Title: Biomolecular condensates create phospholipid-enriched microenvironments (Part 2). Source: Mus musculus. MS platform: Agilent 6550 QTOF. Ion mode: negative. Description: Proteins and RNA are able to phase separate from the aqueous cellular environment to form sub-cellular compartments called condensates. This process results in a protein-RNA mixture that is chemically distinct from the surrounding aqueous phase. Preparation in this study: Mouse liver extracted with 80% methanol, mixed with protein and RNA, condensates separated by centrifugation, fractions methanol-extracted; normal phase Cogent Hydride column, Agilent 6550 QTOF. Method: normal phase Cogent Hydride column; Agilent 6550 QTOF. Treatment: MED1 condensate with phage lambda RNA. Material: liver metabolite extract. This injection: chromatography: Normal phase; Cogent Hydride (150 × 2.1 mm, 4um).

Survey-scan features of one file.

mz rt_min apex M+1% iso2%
352.036 26.28 6.5e3 - -
338.022 26.28 6.3e3 - -
380.027 26.28 4.8e3 - -
296.009 26.30 3.2e4 - -
304.053 26.30 3.0e4 - -
223.008 26.30 2.3e4 - -
351.023 26.30 1.8e4 - -
265.028 26.30 1.7e4 - -
151.021 26.30 1.6e4 - -
621.130 26.30 1.6e4 - -
150.024 26.30 1.4e4 - -
643.112 26.30 1.3e4 - -
373.005 26.30 8.4e3 - -
303.056 26.30 8.3e3 - -
308.038 26.30 7.7e3 - -
278.995 26.30 6.7e3 - -
321.008 26.30 6.4e3 - -
275.058 26.30 6.3e3 - -
190.038 26.30 5.7e3 - -
350.052 26.30 5.2e3 - -
188.039 26.30 5.0e3 - -
131.014 26.31 4.3e4 - -
310.025 26.31 4.3e4 - -
267.015 26.31 3.9e4 23 19
130.017 26.31 3.6e4 - -
311.021 26.31 3.5e4 - -
195.027 26.31 3.1e4 - -
233.045 26.31 2.4e4 - -
232.048 26.31 2.4e4 - -
42.002 26.31 2.3e4 - -
309.028 26.31 2.2e4 - -
237.038 26.31 1.8e4 - -
163.041 26.31 1.6e4 - -
259.049 26.31 1.6e4 - -
222.011 26.31 1.6e4 - -
238.038 26.31 1.5e4 - -
191.036 26.31 1.4e4 - -
177.015 26.31 1.3e4 - -
176.021 26.31 1.2e4 - -
239.033 26.31 1.1e4 - -
276.055 26.31 1.1e4 - -
147.031 26.31 1.0e4 - -
129.021 26.31 9.3e3 - -
277.052 26.31 9.1e3 - -
215.042 26.31 8.7e3 - -
276.996 26.31 8.5e3 - -
172.029 26.31 7.8e3 - -
234.046 26.31 7.4e3 - -
117.019 26.31 7.1e3 - -
280.045 26.31 6.4e3 - -
207.045 26.31 5.6e3 - -
206.050 26.31 4.9e3 - -
144.033 26.31 4.8e3 - -
266.018 26.33 3.5e4 - -
193.030 26.33 3.3e4 - -
194.031 26.33 3.1e4 - -
192.034 26.33 2.9e4 - -
173.027 26.33 2.1e4 - -
236.042 26.33 1.6e4 - -
231.051 26.33 9.6e3 - -
388.979 26.33 9.6e3 - -
659.085 26.33 9.3e3 - -
283.264 26.33 7.8e3 - -
132.014 26.33 5.8e3 - -
107.020 26.33 5.4e3 - -
164.042 26.34 1.8e4 - -
408.993 26.36 4.4e3 - -
243.990 26.38 4.2e3 - -
61.017 26.39 1.9e4 - -
436.979 26.39 1.8e4 - -
238.995 26.39 1.1e4 - -
336.971 26.39 1.0e4 - -
434.948 26.39 9.5e3 - -
406.950 26.39 7.7e3 - -
440.983 26.39 7.6e3 - -
532.925 26.39 6.0e3 - -
630.901 26.39 6.0e3 - -
73.029 26.39 5.4e3 - -
404.951 26.41 3.7e4 - -
354.944 26.41 3.3e4 - -
744.853 26.41 3.1e4 - -
452.921 26.41 3.0e4 - -
648.875 26.41 2.1e4 - -
550.898 26.41 1.9e4 - -
142.976 26.41 1.5e4 - -
698.881 26.41 1.2e4 - -
796.859 26.41 1.0e4 - -
894.836 26.41 8.1e3 - -
700.879 26.41 6.6e3 - -
159.966 26.41 6.2e3 - -
502.928 26.43 2.1e4 - -
600.905 26.43 1.7e4 - -
602.903 26.43 6.1e3 - -
810.908 26.46 6.1e3 - -
107.019 26.46 5.9e3 - -
204.994 26.46 4.0e3 - -
42.002 26.48 2.4e4 - -
178.006 26.48 6.4e3 - -
117.056 26.48 5.6e3 - -
101.004 26.48 5.1e3 - -
405.954 26.48 4.9e3 - -
103.024 26.49 2.1e4 - -
162.044 26.49 2.0e4 - -
368.996 26.49 1.2e4 - -
44.998 26.49 1.2e4 - -
171.139 26.49 5.2e3 - -
143.108 26.49 4.7e3 - -
129.056 26.49 4.4e3 - -
164.042 26.51 1.8e4 - -
734.997 26.51 1.4e4 - -
772.953 26.51 1.3e4 - -
343.056 26.51 1.1e4 - -
504.927 26.51 6.8e3 - -
774.952 26.51 5.5e3 - -
115.040 26.51 5.3e3 - -
794.936 26.51 4.5e3 - -
199.171 26.51 3.2e3 - -
207.047 26.53 9.1e3 - -
161.048 26.53 5.3e3 - -
486.956 26.53 5.2e3 - -
388.979 26.54 1.1e4 - -
144.033 26.54 6.9e3 - -
92.996 26.54 5.6e3 - -
697.041 26.56 2.4e4 30 29
280.048 26.56 1.6e4 - -
278.051 26.56 9.5e3 - -
202.999 26.56 8.5e3 - -
368.000 26.58 1.1e4 - -
177.055 26.58 7.2e3 - -
376.987 26.58 7.1e3 - -
1027.087 26.58 7.1e3 - -
139.998 26.61 1.0e4 - -
225.003 26.61 7.5e3 - -
351.022 26.63 2.5e4 - -
681.067 26.63 1.3e4 - -
294.984 26.63 1.2e4 - -
719.023 26.63 8.4e3 - -
230.988 26.63 8.2e3 - -
113.989 26.63 6.4e3 - -
88.988 26.64 7.1e3 - -
286.041 26.64 6.1e3 - -
207.995 26.66 1.4e4 - -
233.076 26.66 7.1e3 - -
287.037 26.68 1.6e4 - -
189.035 26.68 9.1e3 - -
152.019 26.68 7.7e3 - -
366.013 26.69 1.2e4 - -
269.007 26.69 7.5e3 - -
289.032 26.71 1.8e4 - -
989.131 26.71 1.3e4 - -
661.085 26.71 1.1e4 - -
259.002 26.71 9.9e3 - -
351.047 26.73 1.9e4 - -
223.011 26.73 1.5e4 - -
333.038 26.74 1.3e4 - -
277.999 26.74 8.3e3 - -
348.059 26.76 1.3e4 - -
197.023 26.76 1.2e4 - -
161.020 26.79 1.0e4 - -
88.988 26.79 7.7e3 - -
172.030 26.81 1.1e4 - -
358.037 26.81 8.4e3 - -
208.993 26.82 2.1e4 - -
365.018 26.82 8.4e3 - -
299.003 26.82 8.3e3 - -
188.039 26.82 7.7e3 - -
295.012 26.84 1.6e4 - -
142.994 26.86 1.4e4 - -
289.272 26.86 9.1e3 - -
403.101 26.87 8.6e3 - -
353.034 26.89 1.3e4 - -
332.042 26.91 1.9e4 - -
210.988 26.91 1.1e4 - -
120.035 26.96 1.6e4 - -
235.041 26.97 2.5e4 - -
281.045 26.97 1.3e4 - -
87.008 26.97 1.0e4 - -
953.177 26.97 9.3e3 - -
951.175 26.99 3.6e4 - -
391.007 26.99 1.2e4 - -
322.006 26.99 1.1e4 - -
298.006 26.99 9.8e3 - -
973.157 27.01 1.7e4 - -
192.992 27.01 1.1e4 - -
320.061 27.01 9.3e3 - -
355.028 27.04 1.6e4 - -
952.179 27.04 1.3e4 - -
222.018 27.04 1.2e4 - -
456.090 27.04 9.7e3 - -
980.016 27.06 1.6e4 - -
323.003 27.06 1.1e4 - -
147.031 27.09 1.5e4 - -
251.007 27.09 1.0e4 - -
196.027 27.11 1.0e4 - -
278.047 27.11 1.0e4 - -
326.989 27.14 1.2e4 - -
180.991 27.19 1.2e4 - -
215.067 27.19 1.1e4 - -
235.040 27.22 2.4e4 - -
339.019 27.22 1.5e4 - -
